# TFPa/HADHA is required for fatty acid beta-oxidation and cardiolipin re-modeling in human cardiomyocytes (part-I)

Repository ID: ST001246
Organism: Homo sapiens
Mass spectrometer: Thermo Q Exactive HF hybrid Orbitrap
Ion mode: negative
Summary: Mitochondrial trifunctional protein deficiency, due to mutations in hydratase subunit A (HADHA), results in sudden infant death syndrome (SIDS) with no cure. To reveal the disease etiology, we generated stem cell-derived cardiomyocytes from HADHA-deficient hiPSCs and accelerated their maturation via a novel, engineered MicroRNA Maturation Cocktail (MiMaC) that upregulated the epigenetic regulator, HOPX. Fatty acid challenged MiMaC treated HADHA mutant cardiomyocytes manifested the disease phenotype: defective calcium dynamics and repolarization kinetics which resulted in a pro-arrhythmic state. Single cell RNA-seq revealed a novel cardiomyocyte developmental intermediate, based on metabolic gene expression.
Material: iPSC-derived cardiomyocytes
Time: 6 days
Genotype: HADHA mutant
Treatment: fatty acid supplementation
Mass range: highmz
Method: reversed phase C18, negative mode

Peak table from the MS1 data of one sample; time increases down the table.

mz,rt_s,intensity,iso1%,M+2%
1475.056,341,2.5e4,-,-
1481.096,341,2.1e4,-,-
1508.159,342,2.1e4,95,-
1472.050,342,2.8e4,-,-
1463.126,342,1.3e5,40,12
1303.066,342,9.9e4,91,101
1587.159,342,6.9e4,-,-
1473.044,342,4.2e4,-,-
1329.083,342,2.2e4,86,59
1596.192,342,2.2e4,90,-
1372.070,342,2.1e4,56,-
1556.146,343,1.1e5,-,-
1614.208,343,8.2e4,77,-
1573.189,343,5.3e4,-,-
1600.196,343,4.0e4,81,-
1667.238,343,2.6e4,-,-
1558.178,343,2.1e4,-,-
1638.175,343,1.8e4,-,-
1482.090,343,2.3e4,-,-
1525.169,343,7.7e4,-,-
1570.140,343,7.7e4,88,-
1576.206,343,7.2e4,88,-
1572.180,343,6.7e4,-,-
1549.194,343,4.8e4,-,-
1664.228,343,4.6e4,104,101
1557.144,343,3.7e4,59,-
1620.139,343,3.3e4,-,-
1540.157,343,3.0e4,-,-
1474.148,343,2.9e4,37,-
1654.206,343,2.4e4,-,-
1621.121,343,2.2e4,-,-
1612.186,343,2.1e4,-,-
1559.176,343,2.1e4,-,-
1650.206,343,2.1e4,109,-
1647.151,343,1.8e4,-,-
1293.080,343,1.7e4,45,-
1206.997,343,1.7e4,83,-
1507.104,344,5.4e4,-,-
1628.196,344,2.3e4,-,-
1658.202,344,2.9e4,84,-
1668.220,344,8.9e4,85,57
1644.147,344,7.1e4,-,-
1640.225,344,7.1e4,94,-
1630.203,344,3.7e4,96,-
1598.212,344,3.6e4,107,-
1626.214,344,3.4e4,114,-
1490.151,344,3.4e4,-,-
1652.200,344,3.2e4,95,-
1508.102,344,2.6e4,-,-
1661.184,344,1.8e4,-,-
1633.192,344,1.8e4,-,-
1532.121,345,5.1e4,63,-
1526.194,345,3.2e4,-,-
1401.044,345,2.7e4,-,-
1672.204,345,2.3e4,-,-
1750.221,345,1.8e4,-,-
1584.193,345,1.8e4,89,-
1275.888,345,1.7e4,-,-
1213.048,345,1.7e4,-,-
1660.184,345,1.8e4,-,-
1645.151,345,8.2e4,-,-
1685.223,345,7.0e4,50,-
1574.209,345,6.6e4,100,-
1592.191,345,5.2e4,80,-
1211.042,345,5.1e4,86,-
1397.084,345,4.2e4,-,-
1671.184,345,3.6e4,-,-
1559.142,345,2.7e4,-,-
1631.147,345,2.4e4,-,-
1531.122,345,1.2e5,-,-
1580.155,345,1.2e5,67,-
1551.097,345,5.6e4,-,-
1560.183,345,3.3e4,92,-
1363.947,345,3.0e4,81,51
1516.155,345,2.9e4,-,-
1394.095,345,2.3e4,85,-
1622.113,345,2.0e4,-,-
1656.207,345,2.0e4,97,-
1830.277,345,1.9e4,-,-
1751.222,345,1.8e4,-,-
1662.166,345,1.7e4,76,-
1609.166,345,1.7e4,-,-
1360.113,346,3.1e4,81,39
1698.229,346,2.6e4,101,-
1646.151,346,5.7e4,-,-
1526.174,346,2.8e4,71,-
1516.173,346,3.5e4,-,-
1600.143,346,2.2e4,-,-
1579.141,347,1.3e5,-,-
1619.221,347,9.0e4,40,17
1489.141,347,8.5e4,-,-
1449.046,347,6.7e4,-,-
1526.073,347,6.6e4,-,-
1350.032,347,6.1e4,80,-
1534.140,347,4.4e4,78,-
1605.181,347,4.2e4,-,-
1334.097,347,4.0e4,82,42
1647.137,347,3.6e4,69,-
1632.199,347,3.0e4,89,46
1672.184,347,2.8e4,-,-
1700.221,347,1.9e4,-,-
1536.192,347,9.3e4,97,-
1674.176,347,1.7e4,-,-
1708.250,347,3.4e4,95,102
1694.239,347,2.3e4,87,65
1701.211,347,2.1e4,-,-
1329.091,347,1.4e5,-,-
1642.235,347,8.7e4,105,48
1448.042,347,6.7e4,-,-
1294.067,347,6.4e4,83,-
1291.852,347,6.0e4,36,-
1628.221,347,5.0e4,107,-
1595.146,347,4.5e4,-,-
1582.164,347,4.4e4,56,-
1276.056,347,4.0e4,-,-
1418.059,347,3.1e4,112,-
1501.068,347,2.9e4,-,-
1597.130,347,2.6e4,-,-
1352.038,347,2.1e4,-,-
1673.166,347,1.9e4,-,-
1319.071,347,1.9e4,-,-
1516.156,348,3.3e4,-,-
1610.168,348,1.8e4,-,-
1345.834,348,8.4e4,78,34
1398.025,348,6.5e4,96,52
1600.230,348,2.7e4,81,-
1296.073,348,2.3e4,34,-
1331.819,348,1.9e4,94,-
1628.964,348,1.7e4,85,-
1623.142,348,1.7e4,76,-
1620.155,349,5.4e4,92,62
1469.077,349,5.3e4,-,-
1596.145,349,4.3e4,-,-
1608.177,349,3.5e4,-,-
1277.060,349,3.3e4,-,-
1209.733,349,2.5e4,75,-
1610.139,349,1.8e4,91,-
1466.057,349,3.1e4,108,-
1344.082,349,6.6e4,96,82
1987.347,349,2.8e4,111,73
1284.081,349,2.5e4,78,40
1965.366,349,6.9e4,123,68
1460.106,349,6.7e4,76,-
1606.178,349,5.5e4,96,-
1516.073,349,3.8e4,-,-
1548.205,349,3.8e4,-,-
1507.042,349,2.6e4,60,50
1313.931,349,2.1e4,90,58
1237.056,349,2.1e4,112,48
1318.070,349,1.9e4,-,-
1359.852,349,1.8e4,-,-
1241.060,350,7.5e4,-,-
1500.033,350,3.0e4,-,-
1401.863,350,1.8e4,-,-
1556.056,350,2.4e4,95,84
1542.085,351,1.3e5,94,-
1240.057,351,1.0e5,-,-
1440.082,351,8.5e4,93,41
1347.067,351,6.2e4,83,-
1432.089,351,5.8e4,78,45
1597.229,351,4.2e4,86,61
1550.050,351,4.0e4,-,-
1282.069,351,3.7e4,89,-
1242.064,351,3.4e4,-,-
1419.106,351,2.5e4,-,-
1567.094,351,1.7e4,-,-
1453.298,351,3.8e4,-,-
1548.145,351,1.1e5,34,-
1475.158,351,4.2e4,-,-
1452.868,351,4.0e4,-,-
1509.112,351,3.3e4,-,-
1536.134,352,2.3e4,-,-
1249.861,352,5.8e4,-,-
1484.101,352,4.7e4,41,-
1287.074,352,4.0e4,92,51
1592.128,352,2.9e4,-,-
1280.826,352,1.8e4,-,-
1334.096,352,2.2e4,-,-
1525.183,352,1.2e5,61,-
1573.164,352,3.6e4,-,-
1349.074,352,2.9e4,-,-
1606.076,352,2.4e4,83,-
1267.078,352,1.9e4,-,-
1501.868,353,6.7e4,-,-
1502.322,353,6.3e4,99,-
1250.868,353,5.1e4,-,-
1274.886,353,4.9e4,81,-
1550.195,353,4.9e4,89,64
1363.949,353,4.7e4,104,60
1541.091,353,4.4e4,-,-
1593.129,353,3.4e4,-,-
1215.773,353,2.4e4,28,-
1579.979,353,2.3e4,-,-
1576.062,353,2.3e4,-,-
1278.825,353,2.1e4,81,-
1381.862,353,1.9e4,-,-
1550.090,353,1.4e5,-,-
1390.967,353,1.7e4,-,-
1552.097,353,7.0e4,37,-
1467.097,353,4.8e4,-,-
1600.061,353,4.4e4,111,61
1458.097,353,4.3e4,-,-
1501.177,353,3.1e4,-,-
1478.316,353,2.8e4,-,-
1316.087,353,2.6e4,96,-
1321.835,353,2.3e4,-,-
1388.966,353,2.2e4,-,-
1469.122,353,5.5e4,-,-
1335.100,353,1.7e4,-,-
1459.163,353,9.0e4,-,-
1516.108,354,9.9e4,88,-
1493.109,354,4.6e4,-,-
1313.091,354,2.0e4,76,-
1322.838,354,1.8e4,-,-
1551.093,354,1.3e5,-,-
1389.966,354,2.3e4,-,-
1460.166,354,9.9e4,-,-
1379.991,354,2.5e4,-,-
1580.154,354,1.0e5,127,62
1466.095,354,4.5e4,-,-
1468.101,354,2.6e4,-,-
1423.098,354,2.5e4,112,67
1225.860,354,2.2e4,62,-
1630.141,354,1.8e4,88,-
1527.186,355,1.2e5,-,-
1414.888,355,1.1e5,44,16
1614.184,355,6.8e4,-,-
1561.211,355,6.7e4,-,-
1655.274,355,6.6e4,100,-
1373.082,355,6.1e4,76,57
1644.149,355,5.6e4,109,77
1213.767,355,5.2e4,87,-
1668.221,355,5.1e4,89,-
1568.101,355,5.0e4,130,-
1327.104,355,4.9e4,-,-
1671.166,355,3.6e4,58,38
1534.123,355,3.0e4,-,-
1473.120,355,2.9e4,-,-
1694.238,355,2.8e4,84,48
1340.951,355,2.2e4,-,-
1445.123,355,2.1e4,-,-
1682.232,355,7.9e4,96,67
1462.179,355,6.7e4,32,-
1641.260,355,3.4e4,109,-
1603.293,355,3.3e4,56,-
1399.866,355,3.0e4,100,44
1708.251,355,2.6e4,103,94
1615.244,356,7.3e4,99,-
1570.111,356,4.0e4,-,-
1413.884,356,1.3e5,-,-
1461.172,356,1.1e5,-,-
1576.274,356,8.0e4,122,43
1499.115,356,6.9e4,-,-
1528.189,356,6.8e4,-,-
1621.160,356,6.6e4,69,32
1327.847,356,6.3e4,80,36
1346.115,356,5.8e4,-,-
1594.131,356,5.7e4,80,-
1657.278,356,4.5e4,-,-
1610.195,356,3.4e4,-,-
1388.872,356,3.1e4,-,-
1602.291,356,3.0e4,-,-
1563.256,356,2.9e4,43,-
1251.073,356,2.8e4,-,-
1711.259,356,2.8e4,82,73
1319.099,356,2.5e4,93,49
1697.252,356,2.4e4,128,51
1254.084,356,2.2e4,56,-
1688.173,356,2.2e4,105,95
1433.106,356,1.8e4,-,-
1612.142,356,3.4e4,87,-
1543.170,356,2.0e4,-,-
1618.199,357,1.2e5,96,-
1609.190,357,7.2e4,-,-
1570.137,357,6.3e4,106,-
1636.206,357,5.6e4,-,-
1345.115,357,4.8e4,-,-
1596.142,357,3.9e4,-,-
1387.867,357,3.5e4,-,-
1700.206,357,3.3e4,86,-
1347.121,357,3.2e4,-,-
1253.083,357,2.6e4,-,-
1714.225,357,2.5e4,91,-
1662.247,357,3.2e4,-,-
1566.235,357,9.9e4,-,-
1658.235,357,6.7e4,-,-
1567.212,357,5.1e4,-,-
1647.236,357,4.3e4,83,-
1466.150,357,3.7e4,-,-
1565.216,357,9.3e4,-,-
1550.137,357,4.0e4,93,-
1637.197,357,3.6e4,-,-
1462.120,358,1.2e5,90,104
1605.252,358,9.3e4,-,-
1659.236,358,7.0e4,58,-
1591.236,358,3.6e4,115,76
1644.239,358,3.3e4,102,-
1497.906,358,3.2e4,87,43
1614.116,358,1.7e4,-,-
1561.167,358,2.5e4,-,-
1491.152,358,1.2e5,-,-
1650.187,358,8.2e4,-,-
1664.196,358,6.9e4,98,-
1265.846,358,1.9e4,-,-
1732.192,358,1.8e4,-,-
1652.187,358,4.5e4,58,-
1651.190,359,7.7e4,-,-
1355.128,359,5.6e4,50,15
1666.195,359,5.4e4,65,48
1692.219,359,5.3e4,-,-
1607.254,359,4.7e4,-,-
1492.158,359,4.1e4,-,-
1602.179,359,3.1e4,100,105
1518.170,359,3.1e4,24,-
1578.161,359,3.0e4,-,-
1378.124,359,2.9e4,82,89
1679.196,359,2.9e4,43,-
1600.137,359,2.5e4,-,-
1662.192,359,2.7e4,108,-
1699.265,359,2.5e4,97,58
1676.206,359,9.8e4,99,66
1631.272,360,1.3e5,111,59
1617.248,360,9.0e4,89,43
1690.222,360,8.2e4,83,-
1606.254,360,7.5e4,-,-
1354.124,360,5.9e4,-,-
1597.195,360,5.6e4,-,-
1598.141,360,4.6e4,-,-
1563.223,360,4.0e4,-,-
1693.207,360,3.8e4,70,43
1577.155,360,3.5e4,-,-
1517.167,360,1.0e5,-,-
1599.129,360,3.0e4,-,-
1725.275,360,2.8e4,86,58
1422.152,360,2.2e4,79,47
1518.084,360,2.1e4,127,-
1648.189,360,2.0e4,81,-
1643.259,360,1.3e5,87,42
1567.187,360,9.5e4,-,-
1527.161,360,5.6e4,69,-
1642.246,360,5.5e4,-,-
1613.191,360,4.8e4,-,-
1628.213,360,4.3e4,92,76
1500.135,360,2.3e4,-,-
1739.292,360,1.8e4,124,60
1704.225,361,6.0e4,49,-
1397.139,361,5.5e4,45,17
1688.208,361,2.5e4,104,-
1552.166,361,4.0e4,-,-
1520.104,362,8.4e4,91,-
1508.105,362,5.5e4,99,65
1499.117,362,5.1e4,-,-
1561.193,362,3.7e4,-,-
1586.109,362,3.1e4,127,-
1553.196,362,1.2e5,77,44
1702.221,362,1.1e5,94,-
1716.240,362,1.1e5,99,66
1345.113,362,8.1e4,92,38
1526.154,362,6.7e4,-,-
1396.135,362,5.7e4,-,-
1529.192,362,4.9e4,-,-
1415.094,362,4.4e4,121,69
1471.091,362,3.4e4,-,-
1563.108,362,3.3e4,-,-
1292.896,362,1.7e4,114,-
1542.136,362,1.3e5,-,-
1322.107,362,1.0e5,-,-
1534.120,362,4.3e4,99,62
1381.956,362,3.1e4,97,61
1479.986,362,2.7e4,28,-
1556.403,362,2.7e4,100,62
1557.358,362,2.1e4,-,-
1267.868,362,2.0e4,87,42
1487.128,363,3.5e4,-,-
1592.160,363,3.4e4,-,-
1323.109,363,2.9e4,-,-
1304.106,363,2.4e4,-,-
1503.159,363,4.2e4,58,-
1543.144,363,2.8e4,-,-
1625.150,363,8.8e4,-,-
1591.167,363,6.4e4,-,-
1484.107,363,5.7e4,93,-
1586.215,363,5.4e4,65,-
1613.204,363,3.3e4,-,-
1822.825,363,3.3e4,152,-
1303.102,363,2.9e4,-,-
1826.828,363,2.6e4,60,-
1668.259,363,2.3e4,-,-
1714.147,364,2.7e4,92,-
1607.204,364,2.1e4,-,-
1825.828,364,3.4e4,-,-
1502.154,364,5.0e4,-,-
1646.234,364,1.4e5,97,58
1624.137,364,7.7e4,-,-
1626.157,364,4.6e4,-,-
1669.261,364,2.6e4,73,-
1560.094,364,1.3e5,114,64
1641.166,364,6.3e4,-,-
1269.082,364,4.0e4,74,40
1615.120,364,2.2e4,-,-
